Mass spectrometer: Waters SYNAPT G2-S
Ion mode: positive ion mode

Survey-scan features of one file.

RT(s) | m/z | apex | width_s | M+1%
849 | 737.940 | 4.8e2 | 8 | -
849 | 549.499 | 3.9e2 | 8 | -
849 | 953.743 | 3.8e2 | 3 | -
849 | 413.288 | 3.7e2 | 3 | -
849 | 748.423 | 3.3e2 | 6 | -
849 | 759.411 | 2.9e2 | 1 | -
849 | 931.698 | 2.3e2 | 3 | -
849 | 656.514 | 4.6e2 | 3 | -
849 | 914.742 | 4.2e2 | 6 | -
849 | 794.677 | 4.0e2 | 5 | -
849 | 884.699 | 3.7e2 | 10 | -
849 | 786.602 | 3.7e2 | 4 | -
849 | 556.454 | 3.6e2 | 3 | -
849 | 839.597 | 3.5e2 | 3 | -
849 | 479.389 | 3.3e2 | 4 | -
849 | 991.698 | 3.2e2 | 7 | -
849 | 126.078 | 2.9e2 | 6 | -
849 | 691.521 | 2.5e2 | 3 | -
849 | 527.400 | 2.4e2 | 3 | -
849 | 761.568 | 4.8e2 | 3 | -
849 | 969.728 | 4.5e2 | 13 | -
849 | 750.931 | 3.6e2 | 7 | -
849 | 790.578 | 3.5e2 | 6 | -
849 | 361.388 | 3.1e2 | 7 | -
849 | 824.643 | 2.9e2 | 5 | -
849 | 325.233 | 2.8e2 | 3 | -
849 | 999.692 | 2.7e2 | 3 | -
849 | 497.411 | 2.6e2 | 5 | -
849 | 743.558 | 2.3e2 | 3 | -
849 | 1171.763 | 2.2e2 | 3 | -
851 | 827.634 | 5.4e2 | 7 | -
851 | 945.778 | 5.2e2 | 5 | -
851 | 843.588 | 4.7e2 | 3 | -
851 | 871.732 | 4.2e2 | 6 | -
851 | 993.746 | 2.8e2 | 4 | -
851 | 910.727 | 5.3e2 | 4 | -
851 | 843.609 | 5.1e2 | 5 | -
851 | 442.318 | 3.6e2 | 9 | -
851 | 744.434 | 3.6e2 | 4 | -
851 | 283.284 | 3.5e2 | 3 | -
851 | 368.448 | 2.9e2 | 3 | -
851 | 971.666 | 2.7e2 | 2 | -
851 | 393.313 | 2.4e2 | 3 | -
851 | 944.718 | 5.0e2 | 5 | -
851 | 329.269 | 4.3e2 | 6 | -
851 | 799.564 | 4.1e2 | 6 | -
851 | 808.662 | 3.5e2 | 5 | -
851 | 540.459 | 3.4e2 | 2 | -
851 | 241.259 | 3.0e2 | 6 | -
851 | 799.607 | 3.0e2 | 5 | -
851 | 366.160 | 2.9e2 | 5 | -
851 | 759.609 | 2.8e2 | 3 | -
851 | 732.440 | 2.7e2 | 4 | -
851 | 814.597 | 2.6e2 | 5 | -
851 | 795.689 | 2.6e2 | 6 | -
851 | 738.445 | 5.1e2 | 11 | -
851 | 788.606 | 4.7e2 | 11 | -
851 | 264.291 | 4.6e2 | 5 | -
851 | 611.363 | 3.7e2 | 6 | -
851 | 327.257 | 3.6e2 | 6 | -
851 | 187.168 | 3.3e2 | 6 | -
851 | 769.596 | 3.2e2 | 12 | -
851 | 672.534 | 3.1e2 | 7 | -
851 | 869.719 | 3.1e2 | 6 | -
851 | 989.656 | 3.0e2 | 4 | -
851 | 888.729 | 2.8e2 | 4 | -
851 | 833.558 | 2.6e2 | 4 | -
851 | 932.778 | 2.4e2 | 3 | -
851 | 622.806 | 2.3e2 | 1 | -
852 | 953.730 | 5.4e2 | 4 | -
852 | 926.683 | 5.2e2 | 4 | -
852 | 798.631 | 5.1e2 | 2 | -
852 | 787.601 | 4.8e2 | 3 | -
852 | 367.356 | 4.8e2 | 17 | -
852 | 523.615 | 4.5e2 | 3 | -
852 | 955.756 | 4.0e2 | 4 | -
852 | 743.933 | 3.7e2 | 4 | -
852 | 881.673 | 3.0e2 | 6 | -
852 | 803.566 | 2.7e2 | 4 | -
852 | 946.790 | 2.7e2 | 2 | -
852 | 592.515 | 2.4e2 | 2 | -
852 | 913.724 | 5.1e2 | 4 | -
852 | 813.594 | 4.5e2 | 9 | -
852 | 783.582 | 4.3e2 | 4 | 54
852 | 923.690 | 3.8e2 | 4 | -
852 | 383.241 | 3.1e2 | 4 | -
852 | 762.599 | 2.8e2 | 3 | -
852 | 313.198 | 2.7e2 | 3 | -
852 | 640.595 | 2.5e2 | 1 | -
852 | 975.697 | 2.3e2 | 2 | -
852 | 907.695 | 4.9e2 | 5 | -
852 | 186.100 | 4.8e2 | 11 | -
852 | 393.321 | 4.7e2 | 3 | -
852 | 399.345 | 3.1e2 | 2 | -
852 | 828.632 | 3.1e2 | 3 | -
852 | 780.680 | 3.1e2 | 2 | -
852 | 423.307 | 3.0e2 | 5 | -
852 | 903.714 | 2.9e2 | 3 | -
852 | 991.720 | 2.8e2 | 1 | -
852 | 804.595 | 2.5e2 | 2 | -
852 | 279.255 | 4.3e2 | 16 | -
852 | 812.618 | 3.7e2 | 3 | -
852 | 936.728 | 3.7e2 | 8 | -
852 | 469.347 | 3.4e2 | 2 | -
852 | 584.483 | 3.2e2 | 6 | -
852 | 841.575 | 2.8e2 | 2 | -
852 | 977.732 | 2.5e2 | 4 | -
852 | 633.512 | 2.5e2 | 2 | -
853 | 631.501 | 4.5e2 | 9 | -
853 | 951.718 | 3.8e2 | 6 | -
853 | 329.338 | 3.8e2 | 2 | -
853 | 954.745 | 3.1e2 | 2 | -
853 | 1145.782 | 2.9e2 | 3 | -
853 | 655.570 | 2.6e2 | 2 | -
853 | 829.581 | 2.5e2 | 4 | -
853 | 831.598 | 2.5e2 | 6 | -
853 | 171.173 | 3.6e2 | 18 | -
853 | 901.674 | 3.4e2 | 3 | -
853 | 833.595 | 2.3e2 | 4 | -
853 | 769.601 | 3.7e2 | 5 | -
853 | 612.513 | 3.0e2 | 4 | -
853 | 799.581 | 2.8e2 | 2 | -
854 | 124.110 | 4.8e2 | 17 | -
854 | 931.702 | 3.3e2 | 3 | -
854 | 887.561 | 3.1e2 | 9 | -
854 | 985.706 | 2.8e2 | 3 | -
854 | 790.587 | 2.4e2 | 2 | -
854 | 976.739 | 2.4e2 | 3 | -
854 | 402.376 | 2.3e2 | 5 | -
854 | 883.688 | 4.8e2 | 4 | -
854 | 758.910 | 4.7e2 | 4 | -
854 | 813.585 | 4.6e2 | 6 | -
854 | 737.938 | 3.1e2 | 3 | -
854 | 940.681 | 2.8e2 | 4 | -
854 | 859.696 | 2.4e2 | 3 | -
855 | 1157.780 | 4.6e2 | 8 | -
855 | 744.947 | 3.5e2 | 4 | -
855 | 179.094 | 3.4e2 | 4 | -
855 | 899.686 | 3.1e2 | 2 | -
855 | 657.586 | 3.1e2 | 14 | -
855 | 803.558 | 2.6e2 | 2 | -
855 | 871.584 | 2.4e2 | 4 | -
855 | 924.678 | 2.3e2 | 3 | -
855 | 817.578 | 5.1e2 | 8 | 66
855 | 794.685 | 4.7e2 | 8 | -
855 | 949.704 | 4.4e2 | 12 | 40
855 | 795.611 | 3.5e2 | 2 | -
855 | 393.317 | 3.2e2 | 3 | -
855 | 968.730 | 2.6e2 | 2 | -
855 | 593.519 | 2.3e2 | 3 | -
855 | 774.927 | 5.2e2 | 2 | 68
855 | 579.547 | 4.4e2 | 2 | -
855 | 785.585 | 4.2e2 | 8 | -
855 | 783.568 | 4.0e2 | 7 | -
855 | 967.707 | 4.0e2 | 2 | -
855 | 803.609 | 3.7e2 | 4 | -
855 | 827.602 | 3.7e2 | 4 | -
855 | 871.734 | 3.7e2 | 3 | -
855 | 799.555 | 3.5e2 | 2 | -
855 | 955.670 | 3.4e2 | 9 | -
855 | 938.740 | 3.2e2 | 8 | -
855 | 586.601 | 3.1e2 | 5 | -
855 | 658.523 | 2.6e2 | 3 | -
855 | 942.692 | 5.3e2 | 3 | -
855 | 955.740 | 4.8e2 | 4 | -
855 | 149.047 | 4.6e2 | 3 | -
855 | 789.581 | 4.5e2 | 4 | -
855 | 686.564 | 4.3e2 | 3 | -
855 | 794.672 | 4.1e2 | 4 | -
855 | 519.419 | 4.1e2 | 10 | -
855 | 788.588 | 4.0e2 | 4 | -
855 | 385.258 | 3.7e2 | 8 | -
855 | 469.345 | 3.0e2 | 5 | -
855 | 957.746 | 2.5e2 | 5 | -
855 | 884.713 | 2.3e2 | 2 | -
856 | 604.545 | 3.1e2 | 7 | -
856 | 1007.686 | 2.7e2 | 2 | -
856 | 702.539 | 2.5e2 | 2 | -
856 | 329.338 | 3.7e2 | 2 | -
856 | 815.601 | 3.7e2 | 8 | -
856 | 584.483 | 3.7e2 | 3 | -
856 | 965.688 | 3.4e2 | 3 | -
856 | 824.636 | 3.4e2 | 3 | -
856 | 703.551 | 2.8e2 | 3 | -
856 | 591.510 | 5.4e2 | 7 | -
856 | 945.705 | 5.2e2 | 15 | -
856 | 540.458 | 4.4e2 | 2 | -
856 | 951.716 | 4.2e2 | 4 | -
856 | 256.287 | 4.2e2 | 3 | -
856 | 947.784 | 3.5e2 | 2 | -
856 | 781.671 | 3.0e2 | 10 | -
856 | 661.508 | 2.9e2 | 3 | -
856 | 946.778 | 2.5e2 | 3 | -
857 | 551.514 | 5.1e2 | 7 | -
857 | 822.644 | 4.8e2 | 3 | -
857 | 992.714 | 2.2e2 | 3 | -
857 | 969.715 | 4.8e2 | 2 | 64
857 | 601.526 | 4.1e2 | 3 | -
857 | 615.501 | 4.0e2 | 5 | -
857 | 750.936 | 3.8e2 | 5 | 104
